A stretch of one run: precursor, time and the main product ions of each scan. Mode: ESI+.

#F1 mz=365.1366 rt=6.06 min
strong (>30%): 365.137 343.155
medium (5-30%): 303.007 299.179 234.845 324.037 343.075 194.084 170.951 109.106 363.207 263.064 174.016 94.073 138.982 325.144 319.158 180.989 236.977 347.305 255.013 341.161

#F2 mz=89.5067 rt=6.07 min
strong (>30%): 87.005 77.998
medium (5-30%): 87.506 83.500 89.504 86.506
weak (<5%): 88.003

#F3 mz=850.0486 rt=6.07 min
strong (>30%): 808.003
medium (5-30%): 675.977 184.071 809.002 554.963 784.021 371.961 798.845 314.055 255.118 564.958 298.919 823.868 339.936 337.940 406.495 462.703 741.530 391.947 590.023 741.002 287.976

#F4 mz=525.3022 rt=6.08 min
strong (>30%): 177.087 283.148 359.207 253.141 207.103 208.101 123.030 178.087 283.098
medium (5-30%): 82.957 442.866 281.048 388.166 489.313 330.196 424.089 228.115 396.756 486.113 431.952 462.143 329.201

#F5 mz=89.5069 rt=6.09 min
strong (>30%): 87.003
medium (5-30%): 77.997 86.006 82.996 78.998
weak (<5%): 88.006

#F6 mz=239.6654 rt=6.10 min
strong (>30%): 218.137 85.104 225.146 207.958 105.070 111.107 157.084 237.994 182.085 203.990 113.964
medium (5-30%): 235.126 218.229

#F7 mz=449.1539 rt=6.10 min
strong (>30%): 426.139 444.153 421.132 403.123
medium (5-30%): 408.126 446.425 256.006 426.087 403.243 427.135 388.165 419.295 281.100 367.115 449.151 445.152 428.304 430.168 157.991 408.241 217.069 173.001

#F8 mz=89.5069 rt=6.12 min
strong (>30%): 87.004
medium (5-30%): 77.998 79.002
weak (<5%): 88.002 85.994

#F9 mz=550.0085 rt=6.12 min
strong (>30%): 526.994 538.502
medium (5-30%): 115.960 539.510 267.995 484.753 248.922 321.937 297.173 529.993 229.920 288.867 483.093 527.993 526.487 471.005 192.950 517.979 465.754 133.970 416.940 526.002

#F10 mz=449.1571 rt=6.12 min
strong (>30%): 426.142 427.141 408.131 449.159
medium (5-30%): 365.080 444.152 367.105 385.109 421.122 283.110 328.898 111.108 307.001 293.025 379.968 383.100 403.125 91.054 172.108 381.077 125.135 227.062

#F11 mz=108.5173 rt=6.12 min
strong (>30%): 87.007 77.999 86.004 99.013 81.944

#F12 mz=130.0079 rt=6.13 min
strong (>30%): 97.007 111.967 112.959 126.970 118.967
medium (5-30%): 98.924

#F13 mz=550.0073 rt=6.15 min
strong (>30%): 526.998 528.001
medium (5-30%): 537.002 528.988 115.955 527.495 252.964 550.000 288.014 538.512 321.944 539.022 247.938 167.108 368.888 303.155 511.324 395.438 301.765 369.086 245.941 517.001

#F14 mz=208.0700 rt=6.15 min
strong (>30%): 194.974 176.964 166.976 188.075
medium (5-30%): 125.945 172.998 150.982 204.111 184.949 149.055 202.043 164.978 148.963 192.979 165.972 149.938 200.987 176.924 184.968 191.999
weak (<5%): 191.030

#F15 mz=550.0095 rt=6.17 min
strong (>30%): 526.996
medium (5-30%): 538.506 115.958 527.503 528.004 548.306 508.976 243.003 516.794 238.966 366.001 216.046 517.999 489.109 216.948 394.744 491.101 513.745 340.916 446.047 299.254 460.991

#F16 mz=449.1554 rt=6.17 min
strong (>30%): 426.143 403.133 303.156 383.109 367.102 421.140 285.152 408.126 444.150 427.149 385.105 363.069
medium (5-30%): 445.152 203.048 449.153 226.951 404.126 365.092 413.139 251.126 406.150 189.039

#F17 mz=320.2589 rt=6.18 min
strong (>30%): 254.849 295.875 297.866 296.022 272.848 274.866 278.811 187.017 97.960 255.873 238.830 281.841 253.072 107.086 279.106 201.121 236.806 276.041 274.843 274.046 256.837 279.181

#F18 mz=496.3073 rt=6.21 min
strong (>30%): 291.123 473.294 253.086 273.117 255.105 491.296 455.291
medium (5-30%): 442.319 200.983 413.182 298.135 271.093 123.117 209.996 310.174 492.301 269.077 274.798 294.109 332.157 309.138 242.044

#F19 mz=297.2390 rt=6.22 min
strong (>30%): 297.242 279.232 263.240 291.127 199.035 271.097 253.084 147.113 255.106 172.135 277.209 279.257 85.105 201.185 280.266 81.035 179.146
medium (5-30%): 181.155 159.018 213.048 149.946 260.063

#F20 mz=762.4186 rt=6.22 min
strong (>30%): 559.371 560.371
medium (5-30%): 184.071 561.373 560.407 675.986 139.083 290.975 391.175 702.693 611.992 306.026 255.070 562.375 707.369 431.023 687.600 204.105 372.294 379.917 496.367 647.135

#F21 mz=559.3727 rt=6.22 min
strong (>30%): 391.187 186.095 459.081 356.750 385.949 372.286 217.157 418.951 536.497 264.989 162.100 133.966 184.073 517.287 283.230 340.201 428.281 276.970 118.085 526.731 160.062 279.187

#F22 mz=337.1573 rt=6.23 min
strong (>30%): 314.141 255.105 296.125
medium (5-30%): 273.116 271.099 337.157 256.109 253.087 291.126 315.139 283.142 179.053 272.126 318.037 335.218 316.144 165.033 269.085 274.114 249.086 139.016 308.134

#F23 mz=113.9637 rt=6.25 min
strong (>30%): 113.964
medium (5-30%): 90.948
weak (<5%): 85.941

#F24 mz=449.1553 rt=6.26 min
strong (>30%): 426.137 367.099
medium (5-30%): 449.157 421.130 385.128 444.149 383.095 429.760 403.125 254.254 447.391 269.134 407.111 419.139 355.070 369.104 240.976 444.103 115.957 296.988 406.775 325.054

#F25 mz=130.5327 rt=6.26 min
strong (>30%): 113.964 88.909 89.966
medium (5-30%): 90.894 114.061

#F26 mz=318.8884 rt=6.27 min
strong (>30%): 236.836 272.851 162.832 259.870 296.019 255.844 280.940 288.023 274.850 279.106 254.840 265.207 192.845 256.847
medium (5-30%): 207.095 294.876 195.139 307.908 280.975 273.904 168.941 225.837

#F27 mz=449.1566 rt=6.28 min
strong (>30%): 426.137 427.142 367.101 408.127 403.119
medium (5-30%): 444.142 240.956 365.079 421.136 383.088 361.056 339.029 447.297 385.118 192.989 346.833 232.042 367.189 368.098 429.219 300.822 396.192

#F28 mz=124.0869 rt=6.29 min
strong (>30%): 124.083 97.936
medium (5-30%): 113.961 117.935 116.973

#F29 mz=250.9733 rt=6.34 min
strong (>30%): 115.959 139.967
medium (5-30%): 156.983 238.105 209.964 249.181 202.996 227.953 190.952 216.915 228.960 247.004 248.989 245.977 209.833
weak (<5%): 133.975

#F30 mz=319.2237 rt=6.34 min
strong (>30%): 319.221
medium (5-30%): 236.831 272.847 295.873 141.956 256.847 293.897 317.011 209.979 272.175 277.883 183.183 277.180 170.879 230.958 274.814 197.002 237.836 257.917 220.851 267.266 255.967

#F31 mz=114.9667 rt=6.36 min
strong (>30%): 113.962 114.089
medium (5-30%): 114.963
weak (<5%): 114.159

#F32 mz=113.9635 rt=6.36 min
strong (>30%): 113.963
medium (5-30%): 83.062
weak (<5%): 100.943

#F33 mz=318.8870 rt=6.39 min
strong (>30%): 236.835 295.886 278.860 272.853 293.897 296.945 241.020
medium (5-30%): 192.845 256.834 230.064 270.851 277.865 317.251 191.949 201.979 82.026 211.204 255.021 234.035 179.052 276.002 316.850

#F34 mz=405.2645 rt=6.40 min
strong (>30%): 405.259 387.258 147.047 129.037 97.066 363.126
medium (5-30%): 149.029 115.072 366.160 294.039 184.071 102.985 165.067 289.188 279.100 229.176 347.185 165.049 239.153 299.147 385.844 131.924

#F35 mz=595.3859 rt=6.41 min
strong (>30%): 595.383
medium (5-30%): 509.267 389.030 177.090 523.296 274.014 122.067
weak (<5%): 223.821 339.217 333.228 412.897 558.314 592.814 173.114 402.987 312.835 532.864 420.802 269.829 562.461 229.952 299.130

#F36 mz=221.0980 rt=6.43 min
strong (>30%): 186.934 179.963 208.951 139.973 177.965 158.966 81.071 185.981 168.922 162.918 179.920 161.988 85.101 203.141 175.000 160.957 190.947 109.992 180.989
medium (5-30%): 118.922 157.961 218.093

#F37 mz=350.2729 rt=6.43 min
strong (>30%): 305.211 306.217 241.224 227.102 85.100
medium (5-30%): 318.913 294.823 291.104 307.224 111.114 153.038 221.097 285.177 305.143 192.090 303.180 296.907 292.095 200.869 277.018 272.900 332.161

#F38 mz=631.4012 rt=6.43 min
strong (>30%): 327.197
medium (5-30%): 328.200 263.195 329.187
weak (<5%): 364.325 335.177 529.380 289.203 629.447 432.170 617.436 270.801 226.921 279.068 613.679 357.154 592.378 490.997 339.205 188.999 327.377 325.986

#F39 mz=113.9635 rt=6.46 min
strong (>30%): 113.962
weak (<5%): 104.012

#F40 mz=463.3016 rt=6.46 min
strong (>30%): 463.299
medium (5-30%): 440.170 461.416 401.175 380.235 412.158 373.988 460.844 283.884 427.323 434.836 441.157 211.929 243.116 454.767 207.091 246.867 107.079 167.146 432.260 382.202 435.171

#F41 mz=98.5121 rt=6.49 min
strong (>30%): 87.005
medium (5-30%): 83.001 77.998 76.932

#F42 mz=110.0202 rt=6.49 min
strong (>30%): 110.020 99.014 87.005
medium (5-30%): 77.998 82.996 96.014 79.003 100.943 98.001 98.013 90.007 99.951
weak (<5%): 96.959 104.098 98.890

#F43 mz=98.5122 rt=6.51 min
strong (>30%): 87.004 88.004 77.996 96.008
medium (5-30%): 86.987
weak (<5%): 92.945

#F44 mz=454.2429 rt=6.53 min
strong (>30%): 454.239 286.053 268.038
medium (5-30%): 287.060 188.982 275.782 225.027 285.030 446.824 171.117 240.049 222.055 319.226 288.829 234.883 400.985 430.403 288.076 363.726 374.205 187.016 266.053

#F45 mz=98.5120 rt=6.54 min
strong (>30%): 87.004 77.998
medium (5-30%): 96.014 97.000 97.009 88.006 83.001

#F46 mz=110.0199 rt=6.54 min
strong (>30%): 110.020 99.014 87.002
medium (5-30%): 88.004 77.996 98.010 96.011 97.997 97.008 91.124 90.010
weak (<5%): 81.929 90.947 90.098 99.889 100.117 103.035 99.063

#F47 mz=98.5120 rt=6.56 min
strong (>30%): 87.005
medium (5-30%): 78.000 82.993 90.950

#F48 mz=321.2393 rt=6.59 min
strong (>30%): 321.237
medium (5-30%): 109.098 185.123
weak (<5%): 297.112 161.007 257.083 95.097 296.822 261.202 266.118 303.190 232.021 311.078 262.862 151.931 268.879 219.885 217.858 274.853 131.004 300.041 286.007

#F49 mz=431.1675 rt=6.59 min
strong (>30%): 371.187 389.152 367.126 407.171 287.163 113.964 385.130 288.169 349.114 353.173
medium (5-30%): 243.158 285.154 323.132 393.129 429.238 386.135 390.159 354.181 403.161 409.145 172.986 408.163

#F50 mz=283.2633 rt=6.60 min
strong (>30%): 265.248 247.239 249.257 113.988 226.016 119.084 167.178 198.892 111.115 210.890 111.078 162.140 214.892
medium (5-30%): 214.189 183.125 97.007 141.959 267.260 125.081 210.066 263.230 129.102

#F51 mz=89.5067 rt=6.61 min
strong (>30%): 87.004
medium (5-30%): 77.998 88.005 81.938
weak (<5%): 78.964

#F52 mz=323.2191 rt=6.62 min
strong (>30%): 323.217 321.239
medium (5-30%): 307.200 263.044 111.123 239.834 121.010 282.978 321.204 109.021 280.861 97.004 303.263 306.299 321.179 98.107 275.842 298.876 279.173 299.098 282.321 301.855

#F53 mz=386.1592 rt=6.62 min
strong (>30%): 176.948 363.142 193.954 262.005 177.949 163.110 123.128 88.049 213.041 163.031 219.211 189.977 369.294 218.988 361.226 368.249 286.848 381.212 130.941 307.162 366.194 384.278

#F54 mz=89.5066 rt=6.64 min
strong (>30%): 87.003
medium (5-30%): 77.997 82.994 79.016

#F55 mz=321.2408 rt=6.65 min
strong (>30%): 321.238
medium (5-30%): 233.066 160.960 296.842 249.104 241.218 194.840 274.864 162.833 115.072 169.192 133.031 263.155 281.851 217.057 131.929 164.826 205.109 278.008 272.850 172.977 316.894

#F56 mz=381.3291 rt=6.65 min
strong (>30%): 381.331
medium (5-30%): 363.326 365.294 264.265 359.143 195.986 336.828
weak (<5%): 298.979 155.015 210.955 289.262 303.865 329.281 267.115 279.949 364.308 161.964 184.068 236.829 366.250 357.023 296.194

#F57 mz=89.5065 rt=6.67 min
strong (>30%): 87.004 77.998
medium (5-30%): 82.995 77.002

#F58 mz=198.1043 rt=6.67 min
strong (>30%): 185.986 113.963
medium (5-30%): 183.988 131.974 128.949 114.969 167.979 111.964 175.987 143.974 144.981 158.007
weak (<5%): 88.953 147.001 121.024 139.107 114.008 102.932 194.970 115.970 158.946 155.966

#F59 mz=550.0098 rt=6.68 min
strong (>30%): 526.990 538.495 115.962
medium (5-30%): 528.004 290.013 385.318 529.500 281.204 292.236 470.991 249.927 294.013 548.052 134.968 540.491 529.993 308.142 515.978 541.008 332.181 331.160 473.346

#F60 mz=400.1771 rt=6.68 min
strong (>30%): 359.151 190.963
medium (5-30%): 400.177 376.157 189.956 360.160 207.965 377.156 191.965 378.160 343.181 331.153 208.981 130.942 241.121 203.020 361.149 297.975
weak (<5%): 374.211 159.961 229.951 135.946

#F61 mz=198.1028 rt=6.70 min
strong (>30%): 113.963 185.984
medium (5-30%): 143.974 183.991 128.951 131.976 85.100 162.968 92.950 111.974 128.989 144.956 115.961
weak (<5%): 114.002 157.974 176.971 186.988 158.964 186.112 186.024

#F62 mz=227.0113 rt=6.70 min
strong (>30%): 185.984 113.963 186.958 155.975 203.989
medium (5-30%): 177.959 102.948 140.988 222.006 123.983 172.010 225.015 90.945 163.964 131.973 204.907 171.969 114.967 143.110 161.987 159.003 117.957

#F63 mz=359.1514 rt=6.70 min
strong (>30%): 190.962 208.969 281.205
medium (5-30%): 241.223 146.973 98.937 173.955 318.261 187.833 130.944 321.242 106.048 172.952 295.304 99.117 139.991 160.964 120.991 314.152 267.280 337.819 297.203

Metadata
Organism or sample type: Homo sapiens
Mass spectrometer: maXis
Sample: extract: methanol-water (4:1); clinical group: severe dental caries; method: C18 reverse phase, ESI positive, maXis; dentition stage: Mixed; material: saliva
Data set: Children Saliva
